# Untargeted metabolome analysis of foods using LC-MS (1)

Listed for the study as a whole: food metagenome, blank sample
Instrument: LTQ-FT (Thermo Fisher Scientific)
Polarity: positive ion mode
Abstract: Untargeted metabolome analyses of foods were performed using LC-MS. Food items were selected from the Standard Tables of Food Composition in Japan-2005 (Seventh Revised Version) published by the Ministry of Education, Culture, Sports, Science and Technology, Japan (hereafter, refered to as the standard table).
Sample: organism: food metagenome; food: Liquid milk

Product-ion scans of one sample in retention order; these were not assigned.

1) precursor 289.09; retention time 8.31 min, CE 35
287.230:13 271.141:100 261.129:7 253.070:51 242.854:6 225.113:24 222.877:26 191.219:15 169.075:17 145.126:18 127.091:43 109.110:18

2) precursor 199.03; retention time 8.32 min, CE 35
187.230:3 180.827:20 177.972:4 171.109:5 164.127:2 158.021:100 156.013:4 128.101:5 114.073:10 111.131:14 106.993:9 97.927:3 82.884:6 81.005:14 78.987:2 72.045:1 66.952:3

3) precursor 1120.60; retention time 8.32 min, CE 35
738.462:100

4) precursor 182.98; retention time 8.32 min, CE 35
165.030:1 159.624:6 141.876:100

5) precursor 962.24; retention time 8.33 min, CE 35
378.657:100

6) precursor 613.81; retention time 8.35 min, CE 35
548.452:100

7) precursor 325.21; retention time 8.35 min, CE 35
306.925:6 288.909:44 284.029:1 270.877:9 269.875:1 269.159:100 268.136:23 259.192:2 253.011:2 223.122:1 217.027:1 212.214:2 162.902:3 144.852:1

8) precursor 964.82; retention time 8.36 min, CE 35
453.992:100

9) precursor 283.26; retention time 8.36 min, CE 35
265.165:100 259.818:23 247.127:10 242.050:17 225.213:17 219.124:14 199.219:7 195.096:9 193.067:4 164.908:8 163.200:22 109.020:12

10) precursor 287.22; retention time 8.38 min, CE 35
268.794:100 246.863:30 143.327:39

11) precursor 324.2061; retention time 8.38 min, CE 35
308.182:1 306.848:2 302.894:1 288.824:27 271.062:15 269.254:100 268.198:27 253.188:2 212.972:1 212.222:3 199.098:4 192.976:1 162.832:5 118.096:2

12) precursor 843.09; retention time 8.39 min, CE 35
811.825:90 793.496:100 785.973:79 734.664:64 698.477:49
